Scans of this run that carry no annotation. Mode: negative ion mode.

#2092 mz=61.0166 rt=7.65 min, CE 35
        mz   Relative
---------------------
   60.9919        100

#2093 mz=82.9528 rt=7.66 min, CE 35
        mz   Relative
---------------------
   66.9580          5
   70.9751          1
   82.9529        100

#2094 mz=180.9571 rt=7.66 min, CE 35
        mz   Relative
---------------------
   61.9871          2
   74.9925        100
   75.9933          1
   78.9577          2
   80.9156          2
   95.9749          2
  140.9645         46
  158.9751         15
  168.9481          5
  180.9572          4

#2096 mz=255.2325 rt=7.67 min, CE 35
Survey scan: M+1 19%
        mz   Relative
---------------------
  255.2327        100

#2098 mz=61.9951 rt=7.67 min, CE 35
        mz   Relative
---------------------
   61.9871        100
   61.9951         18

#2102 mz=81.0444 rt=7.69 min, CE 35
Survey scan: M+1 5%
        mz   Relative
---------------------
   64.0179          5
   65.0132         14
   66.9110          1
   81.0445        100

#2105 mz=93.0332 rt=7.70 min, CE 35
        mz   Relative
---------------------
   65.0133          6
   65.0384          2
   65.9973          4
   66.0166          2
   73.0103          5
   74.9896          2
   75.9312          1
   75.9607          1
   87.1159          1
   93.0333        100

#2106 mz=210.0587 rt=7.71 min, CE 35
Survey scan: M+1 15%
        mz   Relative
---------------------
   52.0673          2
   59.9318          2
   61.9871         12
   63.9612         12
   64.9691         14
   79.9561          3
   92.0494          7
   94.9796          3
  106.9798          2
  124.9903        100
  141.0006         69
  144.0811          2
  146.0968          2
  156.0116         53
  170.0119          2
  183.0672          5
  197.9553          3
  210.0590         94

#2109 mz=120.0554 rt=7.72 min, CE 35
        mz   Relative
---------------------
   61.9871          9
   61.9887          2
   65.0132          4
   79.0289          4
  120.0555        100

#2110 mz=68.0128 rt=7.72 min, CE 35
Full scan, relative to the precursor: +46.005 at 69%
        mz   Relative
---------------------
   50.0024         44
   61.1418          1
   61.2791          1
   63.0312          1
   64.1550          1
   65.9972          4
   68.0129        100

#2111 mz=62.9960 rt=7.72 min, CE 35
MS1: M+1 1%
        mz   Relative
---------------------
   60.9918          1
   62.9961        100

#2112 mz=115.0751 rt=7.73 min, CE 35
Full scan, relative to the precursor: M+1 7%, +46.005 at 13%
        mz   Relative
---------------------
   59.0126          9
   71.0125         12
   71.0490         14
   73.0394         12
   74.9925         12
   97.0284          8
   97.9301          5
  103.0657          4
  115.0752        100

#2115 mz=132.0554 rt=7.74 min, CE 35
        mz   Relative
---------------------
   64.0179          6
   65.0133         15
   67.0289         68
   77.0134          8
   81.0445         21
   91.0289        100
  105.0446         28
  132.0556         89

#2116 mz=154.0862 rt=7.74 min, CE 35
        mz   Relative
---------------------
   66.0087          4
  154.0864        100

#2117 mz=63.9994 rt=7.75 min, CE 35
        mz   Relative
---------------------
   60.9919          4
   63.9994        100

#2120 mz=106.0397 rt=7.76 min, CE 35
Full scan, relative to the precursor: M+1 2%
        mz   Relative
---------------------
   59.9953          5
   64.0180         11
   65.0133         15
  106.0398        100

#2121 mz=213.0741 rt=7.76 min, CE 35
        mz   Relative
---------------------
   63.9612          9
   64.9690         21
   65.9684          1
   66.9648          1
   92.0493          3
   93.0527          3
  136.0427          3
  137.0462          1
  141.0004          4
  142.0041          5
  146.0965          1
  147.0997          7
  148.1121          2
  149.1154         12
  156.0114          2
  157.0153          2
  213.0779        100

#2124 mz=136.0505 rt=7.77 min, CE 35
        mz   Relative
---------------------
   53.9202         30
   63.9612         67
   64.9690         34
   67.0290         40
   94.0398         38
  118.0398         56
  136.0507        100

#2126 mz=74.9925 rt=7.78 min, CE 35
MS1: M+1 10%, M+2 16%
        mz   Relative
---------------------
   59.9660          2
   74.9925        100

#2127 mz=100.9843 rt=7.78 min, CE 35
        mz   Relative
---------------------
   56.9946        100
   58.0286         18
   60.9918         43
   62.9110         11
   74.0908         12
   74.9925         63
   78.9928         11
   81.9580         11

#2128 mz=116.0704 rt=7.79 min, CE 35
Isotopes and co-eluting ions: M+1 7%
        mz   Relative
---------------------
   59.9841         14
   65.0132          7
   77.8767          6
   89.0133         23
   90.0086          6
   95.9352          5
   96.9427          6
   98.0235          7
   99.9246         51
  103.8606          6
  116.0706        100

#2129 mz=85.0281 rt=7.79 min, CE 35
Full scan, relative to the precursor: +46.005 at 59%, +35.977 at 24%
        mz   Relative
---------------------
   68.9550         27
   70.0716          7
   78.0975          7
   85.0283        100

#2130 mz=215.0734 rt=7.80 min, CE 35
        mz   Relative
---------------------
   64.9690          1
   65.9570         12
   66.9648         21
   92.0493          3
   93.0527          4
   93.9757          1
  138.0385          2
  139.0418          2
  142.9964          3
  143.9997          6
  144.0079          4
  147.0998          9
  148.9608          2
  149.1154         12
  158.0073          1
  159.0106          2
  171.0190          1
  215.0735        100

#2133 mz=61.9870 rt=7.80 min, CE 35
        mz   Relative
---------------------
   61.9871        100
   61.9951         20

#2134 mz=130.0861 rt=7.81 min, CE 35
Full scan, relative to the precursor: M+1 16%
        mz   Relative
---------------------
   58.0088          2
   61.9591          1
   65.0132          8
   68.9501          1
   89.0133          5
  107.8704          1
  130.0863        100

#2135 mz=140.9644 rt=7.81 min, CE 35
        mz   Relative
---------------------
   63.9612         11
   63.9728          2
   74.9925        100
   93.0331          2
   96.9587          4
  127.8681          2

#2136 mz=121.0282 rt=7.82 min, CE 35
        mz   Relative
---------------------
   54.0186         12
   54.9586         12
   65.9974         50
   75.9642         11
   93.0333        100
   94.9919         16
   95.0066         11
   97.1096         12
  121.0282         95

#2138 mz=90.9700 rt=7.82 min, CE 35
        mz   Relative
---------------------
   50.0024         21
   59.0126          2
   59.9661          4
   60.0121          1
   60.0862          1
   64.0180          8
   66.9521          1
   66.9692          2
   74.9895         31
   75.9610          4
   90.9701        100

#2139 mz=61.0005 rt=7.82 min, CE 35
        mz   Relative
---------------------
   60.9918        100

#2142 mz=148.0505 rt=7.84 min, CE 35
        mz   Relative
---------------------
   56.0645         16
   65.0133         19
   65.9679         15
   69.9086         14
   74.9925         35
   92.0493         51
  106.0396         34
  134.0368         15
  146.0963         82
  148.0508        100

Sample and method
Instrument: Q Exactive
Run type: pooled QC
Method: HILIC negative mode DDA
Sample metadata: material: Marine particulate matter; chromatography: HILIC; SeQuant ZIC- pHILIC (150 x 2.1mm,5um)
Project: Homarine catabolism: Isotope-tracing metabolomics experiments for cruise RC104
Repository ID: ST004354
